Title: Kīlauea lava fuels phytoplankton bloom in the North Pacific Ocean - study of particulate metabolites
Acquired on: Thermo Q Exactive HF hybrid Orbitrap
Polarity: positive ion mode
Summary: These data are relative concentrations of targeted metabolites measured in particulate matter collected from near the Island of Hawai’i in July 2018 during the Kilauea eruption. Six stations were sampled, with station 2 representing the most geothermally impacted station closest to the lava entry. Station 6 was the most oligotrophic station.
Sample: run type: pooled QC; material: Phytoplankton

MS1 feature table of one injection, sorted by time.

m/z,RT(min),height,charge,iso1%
197.020,6.43,3.8e4,-,-
95.050,6.45,4.3e5,-,-
120.024,6.45,1.3e5,-,-
102.043,6.45,5.0e4,-,-
102.092,6.46,7.6e4,-,-
141.983,6.46,5.4e4,-,-
219.160,6.46,3.7e4,-,-
156.991,6.47,2.3e5,-,-
111.021,6.47,5.7e5,-,-
304.248,6.48,4.3e4,-,-
102.026,6.48,4.4e4,-,-
209.077,6.49,6.7e4,-,-
190.983,6.49,3.3e4,-,-
141.983,6.49,5.6e4,-,-
405.807,6.49,3.4e4,-,-
101.769,6.51,3.3e4,-,-
218.157,6.51,2.7e5,-,-
440.312,6.52,9.3e4,1,24
102.042,6.52,5.2e4,-,-
141.984,6.52,6.0e4,-,-
102.026,6.53,5.6e4,-,-
111.021,6.53,5.5e5,-,-
197.020,6.53,4.3e4,-,-
95.050,6.54,4.1e5,-,-
94.546,6.55,1.2e5,-,-
99.014,6.56,3.9e4,-,-
111.021,6.56,5.5e5,-,-
156.991,6.56,2.4e5,-,-
95.050,6.57,3.7e5,-,-
169.009,6.58,6.8e4,-,-
387.199,6.58,5.0e4,-,-
382.244,6.58,3.8e4,-,-
217.954,6.58,3.2e4,-,-
223.116,6.58,3.2e4,-,-
197.020,6.59,4.7e4,-,-
141.983,6.59,4.7e4,-,-
156.991,6.60,2.6e5,-,-
201.146,6.61,7.2e4,-,-
111.021,6.62,5.9e5,-,-
197.020,6.62,5.0e4,-,-
95.050,6.62,4.1e5,-,-
94.546,6.63,1.3e5,-,-
141.983,6.63,5.6e4,-,-
188.563,6.64,2.6e5,-,-
156.991,6.64,2.6e5,-,-
167.548,6.64,9.2e4,-,-
173.960,6.64,3.4e4,-,-
141.983,6.65,4.7e4,-,-
265.123,6.65,8.0e4,-,-
222.603,6.66,5.9e4,-,-
112.037,6.67,3.4e4,-,-
95.050,6.67,3.9e5,-,-
181.048,6.67,9.8e4,-,-
102.092,6.68,7.8e4,-,-
111.522,6.68,6.1e4,-,-
280.158,6.69,5.2e4,-,-
343.212,6.69,7.5e4,-,-
156.991,6.70,2.5e5,-,-
209.077,6.70,7.9e4,-,-
373.179,6.70,7.3e4,-,-
197.020,6.70,4.5e4,-,-
340.259,6.71,8.5e4,2,52
205.086,6.71,4.8e4,-,-
99.014,6.71,4.1e4,-,-
156.991,6.72,2.5e5,-,-
183.989,6.72,6.2e4,-,-
180.544,6.73,4.1e4,-,-
168.016,6.74,4.7e5,-,-
209.201,6.74,4.6e4,-,-
412.796,6.74,3.7e4,-,-
171.034,6.75,4.5e5,-,-
102.042,6.75,4.7e4,-,-
426.270,6.76,8.5e4,-,-
288.217,6.76,4.1e4,-,-
431.225,6.76,3.2e4,-,-
95.050,6.77,3.7e5,-,-
156.991,6.77,2.6e5,-,-
94.546,6.77,1.3e5,-,-
120.024,6.78,9.7e4,-,-
198.017,6.78,3.5e4,-,-
111.021,6.79,6.0e5,-,-
90.009,6.79,3.6e4,-,-
173.959,6.79,3.2e4,-,-
260.149,6.80,3.2e4,-,-
309.254,6.80,4.4e4,-,-
181.048,6.81,9.8e4,-,-
111.020,6.81,5.0e5,-,-
231.143,6.81,5.1e4,-,-
197.020,6.82,3.7e4,-,-
156.991,6.83,2.4e5,-,-
169.086,6.84,4.3e4,-,-
307.118,6.85,8.3e4,-,-
102.092,6.86,6.8e4,-,-
141.984,6.86,5.5e4,-,-
99.014,6.86,4.2e4,-,-
222.602,6.86,5.8e4,-,-
156.991,6.87,2.4e5,-,-
111.021,6.87,5.9e5,-,-
94.546,6.87,1.2e5,-,-
120.024,6.88,1.0e5,-,-
95.050,6.88,3.2e5,-,-
200.033,6.88,4.1e4,-,-
99.014,6.88,3.6e4,-,-
102.092,6.89,6.8e4,-,-
111.522,6.90,5.2e4,-,-
156.991,6.91,2.5e5,-,-
470.296,6.91,1.1e5,1,26
309.254,6.91,6.7e4,-,-
141.983,6.91,5.8e4,-,-
102.026,6.92,5.9e4,-,-
133.084,6.92,5.4e4,-,-
95.050,6.92,3.5e5,-,-
134.090,6.92,5.6e4,-,-
153.993,6.93,1.2e5,-,-
106.029,6.93,6.9e4,-,-
146.519,6.93,3.5e4,-,-
102.042,6.94,5.3e4,-,-
123.046,6.95,2.0e5,-,-
373.128,6.95,3.7e4,-,-
169.009,6.96,6.8e4,-,-
163.075,6.96,6.4e4,-,-
152.039,6.96,3.1e4,-,-
101.769,6.96,3.3e4,-,-
261.110,6.96,3.3e4,-,-
95.050,6.97,3.2e5,-,-
99.014,6.97,3.6e4,-,-
143.048,6.97,3.2e4,-,-
227.128,6.97,4.5e4,-,-
174.953,6.98,1.9e5,-,-
111.522,6.98,4.7e4,-,-
181.122,6.98,3.6e4,-,-
338.091,6.98,3.9e4,-,-
111.021,6.99,5.8e5,-,-
102.092,6.99,7.4e4,-,-
94.546,6.99,1.3e5,-,-
151.097,6.99,8.7e4,-,-
97.076,6.99,5.2e4,-,-
396.802,6.99,4.8e4,-,-
101.980,6.99,3.3e4,-,-
120.024,7.00,9.1e4,-,-
513.325,7.02,4.0e4,-,-
111.021,7.03,5.2e5,-,-
514.322,7.03,1.1e5,1,23
111.522,7.03,4.8e4,-,-
197.020,7.03,4.7e4,-,-
95.050,7.03,3.3e5,-,-
192.138,7.03,8.3e4,-,-
94.546,7.04,1.6e5,-,-
99.014,7.04,3.6e4,-,-
246.170,7.04,3.4e4,-,-
188.563,7.05,2.6e5,-,-
111.021,7.06,5.6e5,-,-
95.050,7.06,3.2e5,-,-
112.520,7.06,3.4e4,-,-
102.042,7.07,6.3e4,-,-
239.128,7.07,5.0e4,-,-
261.110,7.08,4.7e4,-,-
111.021,7.08,5.8e5,-,-
156.991,7.08,2.5e5,-,-
246.243,7.08,1.2e5,-,-
102.092,7.08,6.9e4,-,-
184.030,7.08,6.4e4,-,-
111.537,7.08,4.0e4,-,-
167.548,7.10,6.9e4,-,-
120.024,7.10,8.7e4,-,-
102.026,7.10,5.0e4,-,-
223.012,7.10,4.0e4,-,-
95.050,7.11,3.3e5,-,-
456.275,7.11,1.8e5,1,27
197.020,7.11,4.8e4,-,-
111.020,7.12,5.6e5,-,-
150.996,7.12,4.4e4,-,-
188.563,7.13,2.2e5,-,-
190.983,7.13,3.5e4,-,-
94.546,7.14,1.3e5,-,-
558.349,7.14,1.1e5,-,-
197.020,7.14,4.0e4,-,-
152.995,7.14,3.3e5,-,-
156.991,7.14,2.5e5,-,-
141.984,7.15,5.9e4,-,-
99.014,7.15,3.4e4,-,-
223.138,7.15,3.3e4,-,-
148.106,7.16,5.2e4,-,-
197.020,7.16,4.0e4,-,-
209.077,7.17,8.1e4,-,-
171.006,7.18,2.0e5,-,-
214.986,7.18,4.9e4,-,-
95.050,7.19,3.3e5,-,-
156.991,7.19,2.4e5,-,-
94.546,7.19,1.2e5,-,-
102.042,7.20,5.8e4,-,-
637.307,7.20,4.7e4,-,-
413.288,7.21,3.5e4,-,-
237.020,7.21,3.5e4,-,-
94.546,7.21,1.6e5,-,-
120.024,7.21,7.8e4,-,-
453.344,7.21,3.6e4,-,-
602.375,7.23,6.5e4,1,34
222.603,7.23,4.9e4,-,-
95.050,7.24,3.5e5,-,-
